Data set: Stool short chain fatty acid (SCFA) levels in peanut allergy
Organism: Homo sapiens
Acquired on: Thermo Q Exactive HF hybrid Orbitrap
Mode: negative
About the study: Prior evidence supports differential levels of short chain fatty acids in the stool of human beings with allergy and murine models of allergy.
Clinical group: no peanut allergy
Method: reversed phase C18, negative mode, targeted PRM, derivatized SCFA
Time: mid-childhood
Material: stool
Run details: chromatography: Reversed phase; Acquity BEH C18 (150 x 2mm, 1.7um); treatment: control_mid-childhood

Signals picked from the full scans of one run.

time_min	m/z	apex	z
10.13	397.0785	1.1e4	-
10.13	339.1450	1.0e4	-
10.13	207.9757	7.3e3	-
10.13	393.0805	6.0e3	-
10.14	297.0612	2.0e4	-
10.14	174.9139	1.3e4	-
10.14	184.8951	5.5e3	-
10.14	315.8334	5.0e3	-
10.15	430.9287	5.2e3	-
10.15	361.9550	1.1e4	-
10.15	363.9527	7.8e3	-
10.15	226.9005	5.5e3	-
10.15	455.1429	5.4e3	-
10.15	339.1273	1.5e4	-
10.15	169.0862	7.7e3	-
10.15	338.1917	7.1e3	-
10.16	357.1089	1.4e4	-
10.16	289.0907	1.9e4	-
10.16	382.1310	1.7e4	-
10.16	324.9428	8.4e3	-
10.16	449.1235	5.7e3	-
10.16	266.9101	5.2e3	-
10.16	392.8699	5.1e3	-
10.17	305.9179	7.6e3	-
10.17	215.0922	5.8e3	-
10.17	300.1521	2.3e4	-
10.17	495.0989	1.1e4	-
10.17	309.1709	9.2e3	-
10.17	482.2051	6.9e3	-
10.17	484.2207	6.8e3	-
10.17	423.2870	6.6e3	-
10.17	288.9535	6.5e3	-
10.17	182.9879	5.7e3	-
10.17	337.8892	5.3e3	-
10.18	434.1317	1.4e4	-
10.18	294.8855	6.7e3	-
10.18	187.8730	5.4e3	-
10.18	341.1962	5.8e3	-
10.18	196.8943	5.2e3	-
10.19	347.1479	1.1e4	-
10.19	393.1535	9.8e3	-
10.19	460.0866	8.8e3	-
10.19	243.1237	7.3e3	-
10.19	423.0996	1.3e4	-
10.19	356.1154	8.2e3	-
10.19	345.9020	5.5e3	-
10.20	225.9155	5.5e3	-
10.20	204.9562	5.4e3	-
10.20	224.8828	5.3e3	-
10.21	165.0549	1.5e4	-
10.21	301.0578	1.0e4	-
10.21	209.9209	5.1e3	-
10.21	427.1112	2.3e4	-
10.21	297.2437	2.0e4	1
10.21	183.0268	5.6e3	-
10.21	172.8295	5.3e3	-
10.21	264.9094	5.4e3	-
10.21	313.1755	5.4e3	-
10.21	317.1085	5.2e3	-
10.22	395.1303	7.1e3	-
10.22	412.1519	6.9e3	-
10.22	488.8291	6.4e3	-
10.22	445.0842	5.7e3	-
10.22	367.1469	5.4e3	-
10.22	255.1061	2.0e4	-
10.22	171.8311	8.8e3	-
10.22	215.1650	8.0e3	-
10.22	205.0866	7.1e3	-
10.22	256.1918	6.8e3	-
10.22	443.0964	6.4e3	-
10.22	425.0966	5.6e3	-
10.22	288.9007	5.6e3	-
10.22	292.8709	5.3e3	-
10.22	227.1287	5.2e3	-
10.23	325.1118	2.7e4	1
10.23	299.1323	1.7e4	-
10.23	423.2870	1.1e4	-
10.23	248.9095	6.4e3	-
10.24	367.1364	1.3e4	-
10.24	271.1917	7.5e3	-
10.25	269.0530	1.1e4	-
10.25	437.8488	6.6e3	-
10.25	254.9057	5.2e3	-
10.25	458.8620	5.2e3	-
10.25	297.0619	1.9e4	-
10.25	356.1986	1.4e4	-
10.25	174.9140	1.2e4	-
10.25	235.8613	9.8e3	-
10.25	180.9291	6.9e3	-
10.25	358.8612	5.1e3	-
10.25	437.0712	8.7e3	-
10.25	229.9008	7.8e3	-
10.25	468.8969	6.5e3	-
10.25	225.9154	5.4e3	-
10.25	325.0795	5.2e3	-
10.26	315.1442	1.6e4	-
10.26	482.2052	9.5e3	-
10.26	423.1829	8.1e3	-
10.26	411.8550	5.4e3	-
10.26	385.9392	5.2e3	-
10.26	196.9434	1.0e4	-
10.26	295.8820	5.1e3	-
10.27	449.1234	6.8e3	-
10.27	199.0971	6.3e3	-
10.27	310.1566	5.4e3	-
10.27	371.1068	5.1e3	-
10.27	331.1916	1.8e4	-
10.27	315.8334	6.6e3	-
10.27	466.1625	6.4e3	-
10.27	356.8310	5.1e3	-
10.28	297.2437	1.8e4	-
10.28	480.2720	1.5e4	-
10.28	483.1527	5.8e3	-
10.28	210.9832	5.6e3	-
10.28	338.1917	1.9e4	-
10.28	161.0348	1.6e4	-
10.28	287.1868	9.6e3	-
10.28	316.9062	5.6e3	-
10.28	369.1276	5.5e3	-
10.29	323.1502	5.1e3	-
10.30	382.8617	7.3e3	-
10.30	335.1729	6.9e3	-
10.30	463.1392	5.2e3	-
10.30	288.9535	5.3e3	-
10.30	377.2733	5.2e3	-
10.31	449.1504	1.5e4	-
10.31	286.9701	6.6e3	-
10.31	237.9243	5.2e3	-
10.31	282.9536	5.1e3	-
10.31	174.9964	1.3e4	-
10.31	308.1254	8.6e3	-
10.31	321.9041	8.0e3	-
10.31	171.8309	7.7e3	-
10.31	215.0922	6.8e3	-
10.31	227.0382	6.6e3	-
10.31	185.0425	5.9e3	-
10.31	287.9058	5.8e3	-
10.31	153.9324	5.5e3	-
10.32	217.9625	1.3e4	-
10.32	341.1607	1.0e4	-
10.32	285.1709	1.0e4	-
10.32	187.1333	1.0e4	-
10.32	160.9146	7.0e3	-
10.32	381.0884	5.8e3	-
10.32	318.0925	2.0e4	-
10.32	313.1754	5.9e3	-
10.32	228.9939	5.2e3	-
10.33	166.0501	2.2e4	-
10.33	183.0268	5.8e3	-
10.33	276.0991	5.2e3	-
10.34	200.9190	7.9e3	-
10.34	359.1712	7.0e3	-
10.34	297.0621	1.4e4	-
10.34	180.9295	6.3e3	-
10.35	310.8622	7.3e3	-
10.35	385.9392	7.0e3	-
10.35	425.1257	6.9e3	-
10.35	269.1396	1.0e4	-
10.35	186.9137	5.4e3	-
10.36	455.1226	9.9e3	-
10.36	281.1372	8.6e3	-
10.36	172.8295	6.3e3	-
10.36	187.8730	5.4e3	-
10.36	459.1345	2.2e4	-
10.36	425.1642	2.1e4	-
10.36	387.1350	1.9e4	-
10.36	357.1557	1.6e4	-
10.36	283.1011	1.5e4	-
10.36	341.0642	9.8e3	-
10.36	325.2891	8.8e3	-
10.36	287.2231	8.4e3	-
10.36	389.1321	7.1e3	-
10.36	477.1069	5.5e3	-
10.36	243.9561	5.4e3	-
10.36	369.1275	5.3e3	-
10.36	255.1602	5.3e3	-
10.36	237.9244	5.1e3	-
10.37	204.9562	5.4e3	-
10.37	280.1304	5.2e3	-
10.37	305.9178	6.3e3	-
10.37	488.1178	5.8e3	-
10.38	254.9057	5.3e3	-
10.38	358.8612	5.1e3	-
10.38	174.9137	1.2e4	-
10.38	235.8612	9.0e3	-
10.38	257.1031	6.3e3	-
10.38	156.9244	6.0e3	-
10.38	180.9291	5.9e3	-
10.38	259.8163	5.7e3	-
10.38	156.0657	5.6e3	-
10.39	386.1725	9.3e3	-
10.39	171.8311	8.2e3	-
10.39	180.9229	5.8e3	-
10.39	432.8655	5.3e3	-
10.39	200.1287	5.2e3	-
10.39	253.1446	5.1e3	-
10.39	315.1604	1.5e4	-
10.39	255.0333	5.5e3	-
10.39	261.9195	5.3e3	-
10.40	218.9341	5.3e3	-
10.40	215.1649	1.5e4	-
10.40	327.2178	7.1e3	-
10.40	420.1683	6.6e3	-
10.40	325.0786	1.0e4	-
10.40	361.1660	9.7e3	-
10.40	294.9854	7.3e3	-
10.41	353.1431	1.3e4	-
10.41	339.1814	9.3e3	-
10.41	261.1889	6.6e3	-
10.41	265.0307	6.2e3	-
10.41	463.1387	6.0e3	-
10.41	411.8550	5.1e3	-
10.42	215.0510	1.9e4	-
10.42	159.1018	6.3e3	-
10.42	199.1335	6.3e3	-
10.42	163.9405	6.9e3	-
10.42	249.9048	5.8e3	-
10.43	299.1601	2.0e4	-
10.43	217.1442	7.4e3	-
10.43	250.0469	6.9e3	-
10.43	387.1148	6.5e3	-
10.43	292.8705	5.7e3	-
10.43	219.8451	5.2e3	-
10.43	379.0800	1.0e4	-
10.43	274.8858	5.8e3	-
10.43	282.9535	5.7e3	-
10.43	371.1900	2.3e4	1
10.43	225.1494	5.8e3	-
10.44	339.1273	8.0e3	-
10.44	411.8940	5.7e3	-
10.44	174.9141	1.2e4	-
10.44	297.0620	1.2e4	-
10.44	235.8615	9.2e3	-
10.44	169.8343	5.2e3	-
10.45	271.1916	5.5e3	-
10.46	325.9012	8.3e3	-
10.46	345.9019	5.2e3	-
10.47	171.8311	9.8e3	-
10.47	327.2177	8.9e3	-
10.47	156.9244	5.5e3	-
10.47	247.8901	5.0e3	-
10.47	283.1553	6.8e3	-
10.47	336.8561	5.1e3	-
10.48	325.0772	1.1e4	-
10.48	329.2335	6.0e3	-
10.48	377.1407	5.5e3	-
10.48	299.1865	1.4e4	-
10.48	221.0816	1.2e4	-
10.48	397.2233	7.4e3	-
10.48	437.8487	5.7e3	-
10.48	397.1164	5.5e3	-
10.49	294.8853	6.0e3	-
10.49	356.9242	5.8e3	-
10.49	286.9700	5.7e3	-
10.49	334.1208	2.2e4	1
10.49	385.1693	1.5e4	-
10.49	329.1428	5.9e3	-
10.49	180.9229	5.5e3	-
10.50	319.1553	2.3e4	-
10.50	257.1395	5.4e3	-
10.50	472.2460	1.2e4	-
10.50	358.1778	8.1e3	-
10.50	215.0921	5.1e3	-
10.51	447.1274	1.1e4	-
10.51	355.1223	6.1e3	-
10.51	325.2896	1.5e4	-
10.51	248.0799	5.3e3	-
10.52	227.0381	6.5e3	-
10.52	456.1460	5.1e3	-
10.52	252.8835	5.1e3	-
10.53	287.2230	8.8e3	-
10.53	299.1288	1.0e4	-
10.53	171.8312	8.8e3	-
10.53	254.9057	6.1e3	-
10.53	199.0971	5.8e3	-
10.53	320.8712	5.4e3	-
10.54	371.1899	2.5e4	1
10.54	174.9142	1.1e4	-
10.54	235.8619	8.7e3	-
10.54	180.9293	7.0e3	-
10.54	393.1357	2.4e4	-
10.54	297.0627	8.2e3	-
10.54	171.8306	6.8e3	-
10.55	359.1714	1.3e4	-
10.55	153.9324	5.5e3	-
10.55	200.9190	5.9e3	-
10.56	370.1414	7.1e3	-
10.56	349.1657	6.2e3	-
10.56	311.8337	5.7e3	-
10.56	411.8551	5.5e3	-
10.56	187.0606	5.4e3	-
10.56	373.1037	6.1e3	-
10.57	297.2445	8.3e3	-
10.57	209.9210	6.4e3	-
10.57	387.1148	5.5e3	-
10.57	239.1287	6.8e3	-
10.57	394.1389	6.6e3	-
10.57	461.1233	6.6e3	-
10.57	305.9178	7.2e3	-
10.57	253.9036	7.2e3	-
10.57	488.8291	5.7e3	-
10.57	237.8974	5.3e3	-
10.58	413.0735	7.9e3	-
10.58	324.9427	5.7e3	-
10.58	397.0786	5.5e3	-
10.58	237.9243	5.5e3	-
10.58	460.0865	5.2e3	-
10.58	443.1062	1.4e4	-
10.58	369.1743	1.0e4	-
10.58	439.0943	7.0e3	-
10.58	219.8451	5.8e3	-
10.58	355.1224	5.7e3	-
10.58	215.0922	5.1e3	-
10.59	371.1068	2.1e4	-
10.59	398.1257	1.2e4	-
10.59	215.1649	9.0e3	-
10.59	297.0617	8.3e3	-
10.59	241.0539	7.5e3	-
10.59	312.8364	6.0e3	-
10.59	264.9094	5.9e3	-
10.59	218.9340	5.4e3	-
10.59	203.0559	5.2e3	-
10.60	325.0801	1.9e4	-
10.60	171.8309	8.7e3	-
10.60	356.9242	6.1e3	-
10.60	358.8611	5.9e3	-
10.61	457.1847	1.2e4	-
10.61	174.9142	1.1e4	-
10.61	235.8613	8.5e3	-
10.61	393.8940	5.1e3	-
10.61	249.9048	6.4e3	-
10.61	362.1724	6.3e3	-
10.61	194.9053	6.0e3	-
10.61	290.1975	1.3e4	-
10.61	161.9128	6.2e3	-
10.61	437.8488	5.2e3	-
10.61	185.0740	5.1e3	-
10.62	266.9101	5.0e3	-
10.62	493.2247	1.1e4	-
10.62	248.0800	5.6e3	-
10.62	179.9020	5.1e3	-
10.63	162.0188	9.9e3	-
10.64	270.0887	1.7e4	-
10.64	372.1758	1.2e4	-
10.64	174.9151	9.8e3	-
10.64	419.0763	9.3e3	-
10.64	313.1158	8.6e3	-
10.64	267.1062	7.4e3	-
10.64	463.8962	6.9e3	-
10.64	286.0965	6.9e3	-
10.65	337.1847	6.0e3	-
10.65	285.0969	2.0e4	-
10.65	305.1186	1.6e4	-
10.65	171.8311	8.3e3	-
10.65	294.9150	7.1e3	-
10.65	327.2177	5.9e3	-
10.66	292.9871	6.3e3	-
10.66	182.9879	5.9e3	-
10.66	315.0580	7.0e3	-
10.66	341.0598	6.9e3	-
10.66	297.0473	6.1e3	-
10.66	397.2233	1.8e4	-
10.66	496.3214	8.7e3	-
10.66	351.2179	7.4e3	-
10.67	243.1601	2.5e4	-
10.67	183.0268	5.9e3	-
10.67	325.2888	2.0e4	-
10.67	257.1395	5.7e3	-
10.68	339.1814	1.4e4	-
10.68	274.9604	7.9e3	-
10.68	444.8914	5.3e3	-
10.68	443.1030	7.7e3	-
10.68	320.0810	7.6e3	-
10.68	329.2333	7.5e3	-
10.68	180.9291	6.2e3	-
10.68	161.9127	5.8e3	-
10.68	387.1147	5.1e3	-
10.69	449.1197	2.1e4	-
10.69	347.0999	1.6e4	-
10.69	409.1327	9.8e3	-
10.69	329.1603	8.6e3	-
10.69	277.9065	5.6e3	-
10.69	379.1201	5.5e3	-
10.69	166.0501	2.6e4	-
10.69	283.1552	1.1e4	-
10.69	371.1031	8.4e3	-
10.70	325.0797	1.9e4	1
10.70	377.1584	1.5e4	-
10.70	174.9139	1.1e4	-
10.70	235.8612	8.2e3	-
10.70	171.0267	5.9e3	-
10.70	377.1406	5.3e3	-
10.70	210.9367	5.5e3	-
10.70	265.1810	2.1e4	-
10.70	225.1493	7.9e3	-
10.71	385.1693	6.2e3	-
10.71	385.9392	5.7e3	-
10.71	345.1476	5.2e3	-
10.71	310.1743	1.6e4	-
10.71	379.9221	6.5e3	-
